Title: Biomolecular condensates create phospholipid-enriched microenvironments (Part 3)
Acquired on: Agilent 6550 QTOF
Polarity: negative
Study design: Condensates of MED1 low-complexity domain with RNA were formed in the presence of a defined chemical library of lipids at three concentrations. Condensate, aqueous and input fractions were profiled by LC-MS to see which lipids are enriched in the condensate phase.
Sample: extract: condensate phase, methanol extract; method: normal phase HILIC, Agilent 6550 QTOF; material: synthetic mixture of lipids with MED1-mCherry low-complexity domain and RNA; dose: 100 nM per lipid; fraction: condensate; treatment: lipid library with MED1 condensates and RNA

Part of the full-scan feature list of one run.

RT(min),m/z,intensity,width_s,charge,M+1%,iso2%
9.20,304.018,9.8e3,14,-,-,-
9.20,251.094,8.8e3,37,-,-,-
9.20,146.046,8.4e3,9,-,-,-
9.20,264.020,8.0e3,11,-,-,-
9.20,473.019,7.2e3,16,-,-,-
9.20,598.947,7.2e3,4,-,-,-
9.20,236.999,7.0e3,15,-,-,-
9.20,237.148,6.6e3,6,-,-,-
9.20,475.013,6.3e3,19,-,-,-
9.20,495.025,6.1e3,5,-,-,-
9.22,405.158,3.6e4,35,1,32,-
9.22,60.017,3.6e4,179,-,-,-
9.22,312.900,3.4e4,49,-,-,-
9.22,254.885,3.3e4,23,-,-,-
9.22,186.974,3.0e4,81,-,-,-
9.22,352.216,2.5e4,81,-,-,-
9.22,350.915,2.4e4,12,-,-,-
9.22,247.093,2.1e4,17,-,-,-
9.22,430.835,2.0e4,7,-,-,-
9.22,493.078,2.0e4,8,-,-,-
9.22,345.043,2.0e4,30,-,-,-
9.22,287.088,1.7e4,11,-,-,-
9.22,290.005,1.5e4,17,-,-,-
9.22,260.089,1.4e4,9,-,-,-
9.22,101.061,1.4e4,68,-,-,-
9.22,209.904,1.3e4,22,-,-,-
9.22,353.210,1.2e4,9,-,-,-
9.22,227.131,1.1e4,63,-,-,-
9.22,201.051,1.1e4,6,-,-,-
9.22,497.152,9.9e3,5,-,-,-
9.22,345.146,9.8e3,27,-,-,-
9.22,474.842,9.6e3,5,-,-,-
9.22,206.016,9.1e3,27,-,-,-
9.22,447.028,8.9e3,8,-,-,-
9.22,324.918,8.9e3,27,-,-,-
9.22,459.006,8.9e3,40,-,-,-
9.22,396.865,8.9e3,5,-,-,-
9.22,266.024,8.8e3,20,-,-,-
9.22,215.066,8.5e3,25,-,-,-
9.22,297.159,7.7e3,24,-,-,-
9.22,341.095,7.7e3,5,-,-,-
9.22,231.003,7.6e3,6,-,-,-
9.22,164.035,7.3e3,7,-,-,-
9.22,181.026,7.1e3,16,-,-,-
9.22,339.013,6.9e3,24,-,-,-
9.22,622.925,6.9e3,5,-,-,-
9.22,493.016,6.5e3,16,-,-,-
9.23,132.924,3.4e4,110,-,-,-
9.23,331.026,2.8e4,7,-,-,-
9.23,247.940,1.9e4,63,-,-,-
9.23,307.191,1.8e4,67,-,-,-
9.23,294.944,1.8e4,69,-,-,-
9.23,253.144,1.6e4,69,-,-,-
9.23,116.035,1.6e4,20,-,-,-
9.23,117.928,1.5e4,53,-,-,-
9.23,419.174,1.4e4,64,-,-,-
9.23,235.922,1.1e4,53,-,-,-
9.23,467.140,1.1e4,9,-,-,-
9.23,306.908,1.0e4,26,-,-,-
9.23,209.016,9.1e3,9,-,-,-
9.23,224.020,8.5e3,11,-,-,-
9.23,412.826,8.2e3,4,-,-,-
9.23,138.020,8.0e3,28,-,-,-
9.25,387.024,3.4e4,29,-,-,-
9.25,208.935,2.2e4,7,-,-,-
9.43,274.076,3.1e4,28,-,-,-
9.53,217.083,2.3e4,7,-,-,-
9.55,132.924,3.1e4,41,-,-,-
9.55,575.144,2.8e4,7,-,-,-
9.55,94.994,2.3e4,13,-,-,-
9.56,252.915,2.5e4,12,-,-,-
9.56,176.935,2.1e4,11,-,-,-
9.58,241.217,2.2e4,13,-,-,-
9.58,185.057,2.2e4,12,-,-,-
9.60,344.001,3.7e4,17,-,-,-
9.60,277.181,2.8e4,39,-,-,-
9.60,417.072,2.6e4,38,-,-,-
9.60,207.139,2.3e4,12,-,-,-
9.60,373.010,2.2e4,10,-,-,-
9.60,387.023,1.7e4,10,-,-,-
9.61,344.039,2.9e4,12,-,-,-
9.61,284.268,2.2e4,14,-,-,-
9.61,141.017,2.0e4,12,-,-,-
9.61,199.170,2.0e4,10,-,-,-
9.61,341.005,1.8e4,9,-,-,-
9.63,247.094,3.4e4,13,-,-,-
9.63,131.035,2.6e4,13,-,-,-
9.63,61.988,2.3e4,13,-,-,-
9.63,186.974,2.2e4,13,-,-,-
9.63,154.948,2.0e4,11,-,-,-
9.63,127.076,2.0e4,7,-,-,-
9.63,256.236,2.0e4,11,-,-,-
9.63,293.891,2.0e4,7,-,-,-
9.63,132.031,1.7e4,7,-,-,-
9.65,252.015,3.5e4,36,-,-,-
9.65,170.083,2.8e4,10,-,-,-
9.65,269.248,2.7e4,17,-,-,-
9.65,379.252,1.7e4,5,-,-,-
9.65,253.002,1.6e4,6,-,-,-
9.66,138.986,1.9e4,10,-,-,-
9.68,174.041,2.7e4,11,-,-,-
9.76,391.019,3.7e4,9,-,-,-
9.76,144.547,2.9e4,12,-,-,-
9.78,350.065,3.7e4,13,-,-,-
9.79,288.298,3.0e4,5,-,-,-
9.86,634.125,3.6e4,6,-,-,-
9.86,635.113,3.6e4,8,-,-,-
9.88,390.068,2.9e4,9,-,-,-
9.89,316.044,1.5e4,4,-,-,-
9.89,194.990,1.4e4,7,-,-,-
9.91,74.024,2.9e4,9,-,-,-
9.91,274.076,1.5e4,11,-,-,-
9.91,407.020,1.4e4,9,-,-,-
9.93,403.023,2.6e4,12,-,-,-
9.93,358.022,2.5e4,7,-,-,-
9.93,253.002,1.6e4,11,-,-,-
9.94,310.174,3.8e4,41,-,-,-
9.94,447.030,3.2e4,14,-,-,-
9.94,131.035,2.5e4,15,-,-,-
9.94,157.123,2.1e4,12,-,-,-
9.94,61.988,2.0e4,13,-,-,-
9.94,199.171,1.9e4,11,-,-,-
9.94,138.986,1.8e4,16,-,-,-
9.94,384.077,1.8e4,11,-,-,-
9.94,190.035,1.8e4,13,-,-,-
9.94,143.108,1.5e4,10,-,-,-
9.94,387.024,1.5e4,8,-,-,-
9.94,351.220,1.4e4,8,-,-,-
9.94,130.993,1.3e4,9,-,-,-
9.96,98.965,3.8e4,11,-,-,-
9.96,288.998,2.7e4,11,-,-,-
9.96,234.158,2.5e4,38,-,-,-
9.96,465.034,2.0e4,8,-,-,-
9.96,141.017,1.9e4,12,-,-,-
9.96,127.076,1.8e4,12,-,-,-
9.96,132.031,1.7e4,9,-,-,-
9.98,365.064,2.8e4,14,-,-,-
9.98,154.948,2.1e4,12,-,-,-
9.98,347.002,1.9e4,13,-,-,-
9.98,303.184,1.8e4,10,-,-,-
9.98,171.139,1.5e4,12,-,-,-
9.98,342.021,1.4e4,9,-,-,-
9.98,118.993,1.3e4,8,-,-,-
9.99,94.981,2.2e4,14,-,-,-
9.99,156.003,1.5e4,11,-,-,-
10.01,170.082,2.8e4,13,-,-,-
10.01,174.041,2.8e4,17,-,-,-
10.01,269.249,2.4e4,14,-,-,-
10.01,284.268,2.0e4,16,-,-,-
10.01,241.217,1.8e4,12,-,-,-
10.01,379.252,1.5e4,9,-,-,-
10.01,405.158,1.5e4,6,-,-,-
10.03,263.073,2.6e4,13,-,-,-
10.03,373.010,2.4e4,14,-,-,-
10.03,207.139,2.1e4,17,-,-,-
10.03,161.021,2.0e4,12,-,-,-
10.03,293.891,1.8e4,9,-,-,-
10.03,94.994,1.8e4,14,-,-,-
10.04,186.974,2.4e4,16,-,-,-
10.04,433.013,1.8e4,9,-,-,-
10.06,169.017,3.5e4,146,-,-,-
10.08,323.027,3.9e4,6,-,-,-
10.11,615.118,3.0e4,5,-,-,-
10.14,145.540,3.5e4,26,-,-,-
10.28,156.023,3.6e4,4,-,-,-
10.39,307.101,3.9e4,7,-,-,-
10.39,261.073,3.7e4,5,-,-,-
10.39,215.068,3.6e4,7,-,-,-
10.39,262.069,3.6e4,4,-,-,-
10.39,241.145,3.5e4,5,-,-,-
10.39,392.011,3.3e4,4,-,-,-
10.39,335.046,3.1e4,4,-,-,-
10.41,117.020,3.5e4,6,-,-,-
10.74,313.065,3.6e4,4,-,-,-
10.87,164.012,3.0e4,7,-,-,-
11.00,96.976,3.1e4,62,-,-,-
11.02,242.904,3.6e4,18,-,-,-
11.02,318.884,3.4e4,17,-,-,-
11.02,264.907,2.4e4,16,-,-,-
11.02,260.914,1.9e4,11,-,-,-
11.04,174.953,3.8e4,62,-,-,-
11.04,244.954,2.2e4,10,-,-,-
11.04,382.843,2.0e4,6,-,-,-
11.05,181.940,2.1e4,14,-,-,-
11.07,141.067,3.8e4,9,-,-,-
11.07,185.057,2.1e4,7,-,-,-
11.09,190.965,1.7e4,11,-,-,-
11.09,426.850,1.6e4,7,-,-,-
11.12,564.794,2.2e4,14,-,-,-
11.12,182.938,1.8e4,11,-,-,-
11.12,234.921,1.7e4,5,-,-,-
11.13,424.854,2.6e4,16,-,-,-
11.13,484.822,1.9e4,13,-,-,-
11.13,99.009,1.7e4,12,-,-,-
11.15,482.825,3.0e4,21,-,-,-
11.19,226.944,1.7e4,11,-,-,-
11.20,285.914,2.6e4,21,-,-,-
11.20,480.830,2.3e4,18,-,-,-
11.22,344.882,2.9e4,25,-,-,-
11.23,185.082,1.7e4,15,-,-,-
